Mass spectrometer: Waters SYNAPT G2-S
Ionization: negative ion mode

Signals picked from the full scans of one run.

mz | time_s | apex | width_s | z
447.215 | 374 | 4.4e3 | 17 | -
497.229 | 374 | 3.8e3 | 17 | -
640.166 | 374 | 3.0e3 | 20 | -
183.101 | 374 | 1.9e3 | 17 | -
509.228 | 378 | 2.4e4 | 15 | 1
425.173 | 378 | 1.8e4 | 20 | -
385.162 | 378 | 1.7e4 | 15 | 1
267.120 | 378 | 5.9e3 | 24 | -
231.031 | 378 | 4.6e3 | 20 | -
235.093 | 378 | 4.5e3 | 17 | -
503.240 | 378 | 4.2e3 | 15 | -
155.107 | 378 | 3.5e3 | 17 | -
411.158 | 378 | 2.7e3 | 34 | -
246.072 | 378 | 2.6e3 | 29 | -
548.294 | 378 | 2.2e3 | 20 | -
433.200 | 382 | 9.6e4 | 17 | 1
387.159 | 382 | 4.1e4 | 17 | 1
525.259 | 382 | 1.9e4 | 17 | 1
455.181 | 382 | 1.8e4 | 25 | 1
213.111 | 382 | 1.4e4 | 17 | -
273.167 | 382 | 9.4e3 | 17 | -
327.140 | 382 | 4.9e3 | 17 | -
455.144 | 382 | 4.5e3 | 25 | -
593.243 | 382 | 3.1e3 | 36 | -
409.104 | 382 | 3.1e3 | 20 | -
581.244 | 382 | 2.9e3 | 13 | 1
525.222 | 382 | 2.7e3 | 17 | -
405.168 | 382 | 2.1e3 | 20 | -
523.169 | 382 | 1.9e3 | 29 | -
352.081 | 386 | 2.8e5 | 12 | 1
481.235 | 386 | 2.0e5 | 17 | 1
511.245 | 386 | 1.4e5 | 17 | 1
453.168 | 386 | 5.7e4 | 13 | 1
437.174 | 386 | 2.7e4 | 17 | -
579.229 | 386 | 1.5e4 | 34 | -
549.220 | 386 | 1.4e4 | 17 | -
165.091 | 386 | 7.6e3 | 24 | -
469.162 | 386 | 6.0e3 | 17 | -
583.301 | 386 | 4.6e3 | 17 | -
475.150 | 386 | 3.6e3 | 29 | -
